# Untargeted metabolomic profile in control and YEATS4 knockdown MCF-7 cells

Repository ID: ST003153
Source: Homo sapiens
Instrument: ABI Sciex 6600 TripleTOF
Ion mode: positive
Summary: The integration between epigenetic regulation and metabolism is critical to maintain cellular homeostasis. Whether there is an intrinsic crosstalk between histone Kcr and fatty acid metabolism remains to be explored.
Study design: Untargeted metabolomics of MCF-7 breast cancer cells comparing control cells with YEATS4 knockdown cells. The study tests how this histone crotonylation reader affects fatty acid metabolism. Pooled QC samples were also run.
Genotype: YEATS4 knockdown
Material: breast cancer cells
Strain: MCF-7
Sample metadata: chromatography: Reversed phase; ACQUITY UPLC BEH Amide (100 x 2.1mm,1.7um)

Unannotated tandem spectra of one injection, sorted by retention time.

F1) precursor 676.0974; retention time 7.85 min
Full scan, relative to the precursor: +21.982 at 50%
mz: 52.9289, int: 20 / mz: 72.0830, int: 40 / mz: 109.0769, int: 20 / mz: 123.9822, int: 20 / mz: 136.0356, int: 20 / mz: 184.0808, int: 80 / mz: 279.0262, int: 40 / mz: 323.1546, int: 40 / mz: 325.0091, int: 100 / mz: 371.0164, int: 80

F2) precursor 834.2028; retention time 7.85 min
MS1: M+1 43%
mz: 86.1000, int: 9 / mz: 104.1106, int: 9 / mz: 184.0770, int: 14 / mz: 193.9670, int: 5 / mz: 204.0957, int: 5 / mz: 222.0394, int: 18 / mz: 257.1612, int: 9 / mz: 330.2851, int: 9 / mz: 665.1505, int: 9 / mz: 834.2092, int: 100

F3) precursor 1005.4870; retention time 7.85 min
mz: 184.0770, int: 9 / mz: 204.0977, int: 4 / mz: 222.0415, int: 4 / mz: 225.9009, int: 4 / mz: 237.2325, int: 4 / mz: 240.2661, int: 4 / mz: 533.0873, int: 9 / mz: 590.8303, int: 9 / mz: 834.2417, int: 9 / mz: 1005.4800, int: 100

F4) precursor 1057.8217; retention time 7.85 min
mz: 86.1026, int: 8 / mz: 316.1870, int: 8 / mz: 344.1638, int: 8 / mz: 564.2919, int: 8 / mz: 613.1944, int: 8 / mz: 714.8762, int: 8 / mz: 1005.5068, int: 20 / mz: 1054.2437, int: 12 / mz: 1054.4354, int: 16 / mz: 1057.8334, int: 100

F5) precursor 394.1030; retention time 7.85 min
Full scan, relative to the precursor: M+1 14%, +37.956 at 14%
mz: 86.0387, int: 4 / mz: 97.0559, int: 37 / mz: 147.0844, int: 4 / mz: 165.0373, int: 7 / mz: 182.0880, int: 100 / mz: 184.0751, int: 4 / mz: 193.0833, int: 4 / mz: 298.0668, int: 4 / mz: 309.0803, int: 9 / mz: 394.1063, int: 11

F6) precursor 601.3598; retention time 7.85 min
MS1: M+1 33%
mz: 70.0665, int: 4 / mz: 98.0623, int: 5 / mz: 182.0880, int: 6 / mz: 195.1196, int: 6 / mz: 213.1279, int: 16 / mz: 310.1832, int: 11 / mz: 407.2516, int: 89 / mz: 487.7488, int: 5 / mz: 504.2902, int: 14 / mz: 601.3606, int: 100

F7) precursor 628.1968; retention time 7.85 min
mz: 77.0630, int: 18 / mz: 206.0620, int: 18 / mz: 306.0856, int: 18 / mz: 310.1807, int: 18 / mz: 407.2460, int: 100 / mz: 453.3127, int: 18 / mz: 492.1256, int: 18 / mz: 499.1308, int: 35 / mz: 504.2965, int: 26 / mz: 601.3571, int: 73

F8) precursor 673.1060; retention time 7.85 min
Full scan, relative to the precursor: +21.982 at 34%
mz: 98.1263, int: 8 / mz: 115.1190, int: 8 / mz: 334.0297, int: 17 / mz: 385.2235, int: 17 / mz: 399.9870, int: 25 / mz: 472.2924, int: 17 / mz: 544.0718, int: 17 / mz: 552.9686, int: 17 / mz: 553.2000, int: 17 / mz: 673.0972, int: 100

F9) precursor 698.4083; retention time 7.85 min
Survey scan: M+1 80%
mz: 72.0818, int: 33 / mz: 131.8266, int: 17 / mz: 136.0799, int: 17 / mz: 170.0048, int: 17 / mz: 221.1022, int: 33 / mz: 310.1906, int: 50 / mz: 504.2902, int: 83 / mz: 673.1009, int: 67 / mz: 673.3962, int: 33 / mz: 698.4125, int: 100

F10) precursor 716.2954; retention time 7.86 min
mz: 113.9158, int: 1 / mz: 135.0670, int: 1 / mz: 136.0717, int: 2 / mz: 145.0479, int: 1 / mz: 149.0476, int: 1 / mz: 180.0928, int: 100 / mz: 295.9862, int: 2 / mz: 356.0889, int: 2 / mz: 577.7686, int: 2 / mz: 698.4348, int: 2

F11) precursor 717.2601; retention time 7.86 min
mz: 86.1013, int: 12 / mz: 115.8802, int: 8 / mz: 120.0840, int: 8 / mz: 180.0965, int: 100 / mz: 181.0937, int: 12 / mz: 184.0789, int: 8 / mz: 376.1638, int: 8 / mz: 577.7821, int: 8 / mz: 588.1858, int: 20 / mz: 642.2056, int: 8

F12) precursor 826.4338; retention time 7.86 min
mz: 70.0677, int: 50 / mz: 72.0830, int: 50 / mz: 174.0581, int: 25 / mz: 176.9289, int: 25 / mz: 180.0965, int: 100 / mz: 181.0975, int: 25 / mz: 184.0808, int: 50 / mz: 367.1555, int: 50 / mz: 667.0474, int: 50 / mz: 717.2266, int: 75

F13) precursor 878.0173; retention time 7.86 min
mz: 217.1454, int: 39 / mz: 520.2832, int: 39 / mz: 573.8533, int: 39 / mz: 633.3398, int: 39 / mz: 717.9155, int: 100 / mz: 718.4277, int: 39 / mz: 746.4618, int: 81 / mz: 758.9503, int: 39 / mz: 788.4708, int: 39 / mz: 842.1921, int: 39

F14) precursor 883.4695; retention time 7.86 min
mz: 200.0801, int: 8 / mz: 200.2252, int: 8 / mz: 216.7811, int: 8 / mz: 375.7606, int: 17 / mz: 640.9810, int: 17 / mz: 746.4579, int: 25 / mz: 747.4604, int: 17 / mz: 845.7441, int: 17 / mz: 877.9902, int: 17 / mz: 883.4789, int: 100

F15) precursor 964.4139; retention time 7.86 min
mz: 204.0957, int: 6 / mz: 312.1317, int: 13 / mz: 351.8637, int: 13 / mz: 437.2019, int: 13 / mz: 528.2280, int: 19 / mz: 593.2376, int: 13 / mz: 802.3669, int: 19 / mz: 883.4748, int: 13 / mz: 883.8173, int: 13 / mz: 964.4282, int: 100

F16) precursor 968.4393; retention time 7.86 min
mz: 168.0680, int: 50 / mz: 171.1060, int: 50 / mz: 172.2181, int: 50 / mz: 174.9566, int: 50 / mz: 184.0866, int: 50 / mz: 227.2463, int: 50 / mz: 613.2014, int: 100 / mz: 846.6763, int: 100 / mz: 964.2973, int: 100 / mz: 964.4152, int: 100

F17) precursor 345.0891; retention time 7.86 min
mz: 42.0158, int: 12 / mz: 80.0523, int: 12 / mz: 88.9463, int: 12 / mz: 122.0742, int: 100 / mz: 126.0468, int: 12 / mz: 128.0205, int: 12 / mz: 136.0667, int: 24 / mz: 162.9495, int: 12 / mz: 170.1256, int: 12 / mz: 171.0526, int: 12

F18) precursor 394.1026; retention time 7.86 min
mz: 86.0373, int: 3 / mz: 97.0531, int: 32 / mz: 122.0742, int: 3 / mz: 137.0603, int: 2 / mz: 154.0891, int: 2 / mz: 182.0860, int: 100 / mz: 298.0471, int: 3 / mz: 309.0677, int: 6 / mz: 314.1284, int: 3 / mz: 394.1032, int: 10

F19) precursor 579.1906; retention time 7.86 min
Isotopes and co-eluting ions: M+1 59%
mz: 70.0653, int: 23 / mz: 97.0531, int: 23 / mz: 129.0657, int: 23 / mz: 182.0841, int: 59 / mz: 201.0392, int: 35 / mz: 231.0520, int: 35 / mz: 304.0750, int: 100 / mz: 450.1552, int: 47 / mz: 504.1541, int: 35 / mz: 561.1977, int: 47

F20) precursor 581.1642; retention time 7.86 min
mz: 177.0391, int: 50 / mz: 184.0731, int: 50 / mz: 232.0593, int: 50 / mz: 304.0652, int: 75 / mz: 306.0756, int: 50 / mz: 323.1064, int: 100 / mz: 377.1264, int: 50 / mz: 436.2383, int: 50 / mz: 452.1611, int: 50 / mz: 561.1777, int: 75

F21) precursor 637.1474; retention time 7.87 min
mz: 126.8956, int: 8 / mz: 129.0641, int: 8 / mz: 139.9547, int: 8 / mz: 140.9890, int: 8 / mz: 142.1328, int: 8 / mz: 379.0748, int: 17 / mz: 385.7613, int: 17 / mz: 390.4569, int: 17 / mz: 508.1252, int: 100 / mz: 619.1628, int: 33

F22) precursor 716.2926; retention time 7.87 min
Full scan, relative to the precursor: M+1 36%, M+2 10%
mz: 48.0297, int: 2 / mz: 120.0793, int: 2 / mz: 126.0721, int: 2 / mz: 138.0707, int: 2 / mz: 175.0272, int: 3 / mz: 180.0926, int: 100 / mz: 349.1586, int: 3 / mz: 508.1031, int: 3 / mz: 637.1720, int: 11 / mz: 707.3953, int: 3

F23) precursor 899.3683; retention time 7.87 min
mz: 158.8105, int: 11 / mz: 159.0940, int: 22 / mz: 170.9772, int: 11 / mz: 176.8260, int: 11 / mz: 180.0983, int: 44 / mz: 184.0807, int: 74 / mz: 363.1698, int: 22 / mz: 716.4058, int: 22 / mz: 720.2742, int: 22 / mz: 899.3725, int: 100

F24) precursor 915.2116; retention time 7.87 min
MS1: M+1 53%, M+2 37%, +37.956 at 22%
mz: 72.0806, int: 4 / mz: 136.0847, int: 4 / mz: 179.0587, int: 2 / mz: 184.0731, int: 6 / mz: 308.1024, int: 100 / mz: 712.1278, int: 74 / mz: 716.1087, int: 4 / mz: 899.4062, int: 4 / mz: 899.6423, int: 4 / mz: 915.2214, int: 6

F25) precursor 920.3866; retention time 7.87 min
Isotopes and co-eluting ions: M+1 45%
mz: 204.0915, int: 12 / mz: 298.1200, int: 12 / mz: 357.1529, int: 22 / mz: 366.1541, int: 12 / mz: 393.1720, int: 18 / mz: 528.2114, int: 57 / mz: 758.3188, int: 12 / mz: 902.3632, int: 10 / mz: 915.4764, int: 13 / mz: 920.3858, int: 100

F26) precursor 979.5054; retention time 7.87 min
mz: 55.0655, int: 21 / mz: 183.2142, int: 21 / mz: 367.1498, int: 75 / mz: 613.1730, int: 42 / mz: 753.3925, int: 32 / mz: 845.3962, int: 32 / mz: 920.3986, int: 77 / mz: 961.9588, int: 32 / mz: 970.9677, int: 100 / mz: 971.4714, int: 32

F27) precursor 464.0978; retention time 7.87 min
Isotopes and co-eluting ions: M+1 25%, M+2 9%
mz: 97.0337, int: 2 / mz: 136.0667, int: 2 / mz: 162.0842, int: 2 / mz: 192.0554, int: 2 / mz: 206.0820, int: 3 / mz: 225.0587, int: 1 / mz: 234.0739, int: 4 / mz: 251.3103, int: 2 / mz: 252.0839, int: 100 / mz: 342.0341, int: 1

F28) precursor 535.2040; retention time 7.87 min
mz: 72.9458, int: 3 / mz: 97.0281, int: 3 / mz: 102.0573, int: 3 / mz: 116.0723, int: 3 / mz: 136.0683, int: 3 / mz: 148.0694, int: 3 / mz: 234.0674, int: 10 / mz: 241.0966, int: 7 / mz: 252.0817, int: 100 / mz: 259.1073, int: 7

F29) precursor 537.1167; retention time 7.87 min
mz: 136.0650, int: 100 / mz: 147.0673, int: 24 / mz: 281.0698, int: 32 / mz: 282.0673, int: 40 / mz: 285.1844, int: 16 / mz: 327.9698, int: 24 / mz: 410.0326, int: 24 / mz: 428.0581, int: 32 / mz: 437.1780, int: 40 / mz: 508.0175, int: 65

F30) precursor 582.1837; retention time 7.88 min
mz: 136.0634, int: 100 / mz: 231.0520, int: 67 / mz: 245.0448, int: 67 / mz: 323.1190, int: 67 / mz: 355.0816, int: 67 / mz: 409.1054, int: 67 / mz: 428.0494, int: 67 / mz: 453.1448, int: 67 / mz: 484.1300, int: 67 / mz: 508.0270, int: 67
